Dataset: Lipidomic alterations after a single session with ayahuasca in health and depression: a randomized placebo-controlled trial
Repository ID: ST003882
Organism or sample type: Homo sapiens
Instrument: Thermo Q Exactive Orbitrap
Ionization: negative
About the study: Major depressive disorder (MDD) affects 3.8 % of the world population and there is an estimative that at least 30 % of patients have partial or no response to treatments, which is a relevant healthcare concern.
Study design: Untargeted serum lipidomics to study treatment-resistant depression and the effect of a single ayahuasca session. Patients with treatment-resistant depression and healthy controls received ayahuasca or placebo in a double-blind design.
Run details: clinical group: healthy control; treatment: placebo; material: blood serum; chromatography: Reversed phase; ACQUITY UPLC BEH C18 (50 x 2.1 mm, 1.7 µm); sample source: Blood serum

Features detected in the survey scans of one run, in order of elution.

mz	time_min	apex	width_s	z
149.009	9.60	1.2e5	6	-
134.865	9.60	1.2e5	20	-
630.342	9.60	1.2e5	5	-
336.964	9.60	9.6e4	4	-
125.097	9.61	2.0e5	28	-
229.144	9.61	1.7e5	35	-
300.263	9.61	1.7e5	22	-
642.542	9.61	1.2e5	9	-
336.952	9.61	1.0e5	9	-
389.218	9.61	9.8e4	7	-
285.207	9.62	1.6e5	17	-
431.030	9.62	1.6e5	5	-
215.129	9.62	1.3e5	26	-
379.252	9.62	1.3e5	5	-
637.306	9.62	1.3e5	9	-
298.247	9.62	1.2e5	24	-
315.928	9.62	1.2e5	9	-
387.330	9.62	1.1e5	15	-
413.220	9.62	9.5e4	10	-
199.134	9.63	1.9e5	17	-
216.989	9.63	1.8e5	8	-
354.014	9.63	1.8e5	22	-
217.089	9.63	1.7e5	21	-
333.156	9.63	1.5e5	8	-
227.093	9.63	1.0e5	9	-
280.974	9.65	1.7e5	30	-
666.319	9.65	1.6e5	15	-
551.363	9.65	1.2e5	9	-
182.989	9.65	1.1e5	4	-
127.076	9.65	1.0e5	13	-
327.255	9.65	1.0e5	6	-
118.041	9.65	9.4e4	5	-
568.354	9.65	8.6e4	4	-
448.997	9.66	1.4e5	6	-
767.287	9.66	1.2e5	4	-
215.165	9.66	8.7e4	9	-
202.997	9.67	2.3e5	44	-
200.945	9.67	1.3e5	6	-
408.870	9.67	1.1e5	11	-
363.203	9.67	9.3e4	6	-
633.326	9.67	8.3e4	4	-
235.954	9.68	2.7e5	81	-
243.160	9.68	1.7e5	51	-
173.082	9.68	1.6e5	44	-
377.004	9.68	1.3e5	6	-
287.912	9.68	1.2e5	5	-
375.294	9.68	1.2e5	7	-
217.014	9.69	3.8e5	35	-
141.023	9.69	2.9e5	52	-
189.980	9.69	1.4e5	15	-
313.931	9.71	3.5e5	42	-
269.013	9.71	1.4e5	10	-
428.915	9.71	1.3e5	14	-
445.244	9.71	1.1e5	15	-
209.004	9.71	9.6e4	9	-
353.342	9.72	2.9e5	50	-
473.277	9.72	1.5e5	8	-
248.080	9.72	1.4e5	12	-
301.166	9.72	1.2e5	5	-
278.001	9.73	1.4e5	27	-
186.114	9.73	1.2e5	7	-
231.087	9.73	1.1e5	5	-
289.129	9.73	9.9e4	7	-
123.056	9.74	1.3e5	6	-
355.978	9.74	1.1e5	9	-
168.030	9.74	1.0e5	7	-
309.032	9.74	8.2e4	4	-
213.015	9.75	1.6e5	15	-
300.263	9.75	1.4e5	6	-
379.252	9.75	1.4e5	4	-
467.286	9.75	1.4e5	6	-
221.999	9.75	1.1e5	14	-
229.045	9.75	8.6e4	4	-
275.026	9.77	1.6e5	7	-
155.108	9.77	1.2e5	6	-
306.026	9.77	8.1e4	6	-
148.970	9.78	1.8e5	42	-
301.011	9.78	1.4e5	16	-
345.228	9.78	1.3e5	13	-
346.879	9.78	1.2e5	28	-
156.005	9.78	1.2e5	15	-
351.221	9.78	1.2e5	9	-
642.264	9.78	1.1e5	10	-
137.027	9.79	4.1e5	18	-
360.017	9.79	2.2e5	31	-
229.108	9.79	1.3e5	27	-
614.985	9.79	1.3e5	17	-
285.271	9.79	1.3e5	14	-
219.999	9.79	9.7e4	4	-
545.015	9.79	8.7e4	12	-
378.985	9.80	1.9e5	37	-
399.202	9.80	1.4e5	5	-
845.611	9.80	1.0e5	6	-
203.991	9.81	2.5e5	94	-
276.931	9.81	1.7e5	25	-
343.176	9.81	1.4e5	12	-
475.255	9.81	1.4e5	15	-
245.103	9.81	1.3e5	10	-
299.186	9.81	1.3e5	14	-
227.129	9.81	1.2e5	7	-
269.140	9.81	1.0e5	4	-
141.011	9.83	2.7e5	16	-
216.989	9.83	1.6e5	5	-
347.171	9.83	1.5e5	10	-
431.030	9.83	1.3e5	8	-
371.207	9.83	1.3e5	7	-
327.145	9.83	1.1e5	5	-
145.087	9.83	9.0e4	9	-
239.129	9.84	1.9e5	53	-
433.208	9.84	1.2e5	8	-
285.135	9.84	1.1e5	12	-
467.286	9.85	2.0e5	4	-
314.916	9.85	1.3e5	12	-
412.950	9.85	1.2e5	6	-
287.912	9.85	1.2e5	7	-
118.918	9.85	1.1e5	9	-
224.993	9.86	2.0e5	53	-
301.166	9.86	1.9e5	7	-
158.989	9.86	1.2e5	12	-
131.071	9.86	1.0e5	9	-
229.045	9.86	1.0e5	7	-
123.902	9.87	2.0e5	38	-
471.291	9.87	1.5e5	8	-
315.928	9.87	1.3e5	6	-
415.198	9.87	1.1e5	9	-
239.096	9.87	1.1e5	10	-
445.243	9.89	1.5e5	22	-
392.906	9.89	1.3e5	17	-
255.124	9.89	1.2e5	20	-
361.012	9.89	1.1e5	12	-
385.187	9.89	9.8e4	6	-
248.080	9.90	1.6e5	12	-
597.350	9.90	1.4e5	12	-
354.014	9.90	1.3e5	12	-
345.192	9.90	1.2e5	11	-
178.095	9.90	1.2e5	7	-
305.161	9.90	9.6e4	7	-
127.997	9.90	9.2e4	11	-
429.250	9.91	1.7e5	9	-
463.328	9.91	1.2e5	8	-
418.913	9.92	1.3e5	9	-
213.015	9.92	1.3e5	8	-
168.030	9.92	1.1e5	4	-
289.129	9.92	1.0e5	6	-
291.008	9.92	1.0e5	6	-
300.081	9.94	2.6e5	12	-
317.197	9.94	1.1e5	6	-
698.329	9.95	1.5e5	12	-
347.171	9.96	1.4e5	4	-
558.302	9.96	1.3e5	30	-
419.229	9.96	1.1e5	6	-
664.380	9.97	1.7e5	9	-
155.108	9.97	1.3e5	6	-
677.289	9.97	1.1e5	5	-
653.583	9.98	2.7e5	14	-
659.550	9.98	1.1e5	16	-
637.306	10.00	2.0e5	17	-
194.989	10.00	1.1e5	7	-
345.228	10.00	1.1e5	9	-
457.999	10.01	1.5e5	38	-
209.067	10.01	1.1e5	7	-
375.894	10.01	1.0e5	5	-
135.045	10.02	2.2e5	19	-
225.113	10.02	1.1e5	5	-
871.625	10.02	9.7e4	4	-
445.257	10.03	1.9e5	19	-
280.974	10.03	1.7e5	14	-
672.580	10.03	1.6e5	6	-
408.870	10.03	1.3e5	4	-
264.946	10.03	1.3e5	6	-
467.286	10.04	2.4e5	7	-
364.889	10.04	1.8e5	32	-
369.301	10.04	1.3e5	30	-
192.139	10.04	1.3e5	5	-
749.329	10.04	1.0e5	4	-
563.285	10.05	1.8e5	16	-
393.268	10.08	1.4e5	25	-
264.161	10.09	2.7e5	17	-
509.316	10.09	1.6e5	15	-
507.478	10.10	1.9e5	10	-
317.197	10.10	1.6e5	9	-
619.567	10.10	1.5e5	15	-
510.356	10.12	3.8e5	19	-
301.078	10.12	2.2e5	27	-
562.289	10.12	2.2e5	12	-
819.312	10.12	2.0e5	7	-
285.207	10.12	1.9e5	29	-
361.187	10.12	1.9e5	30	-
429.213	10.12	1.3e5	16	-
465.575	10.12	1.2e5	11	-
409.405	10.13	3.8e5	36	-
640.266	10.13	2.9e5	9	-
681.302	10.13	2.6e5	6	-
377.004	10.13	2.3e5	17	-
828.282	10.13	2.1e5	7	-
403.234	10.13	2.0e5	15	-
141.012	10.13	1.9e5	12	-
259.119	10.13	1.8e5	35	-
112.982	10.13	1.8e5	6	-
341.196	10.13	1.6e5	4	-
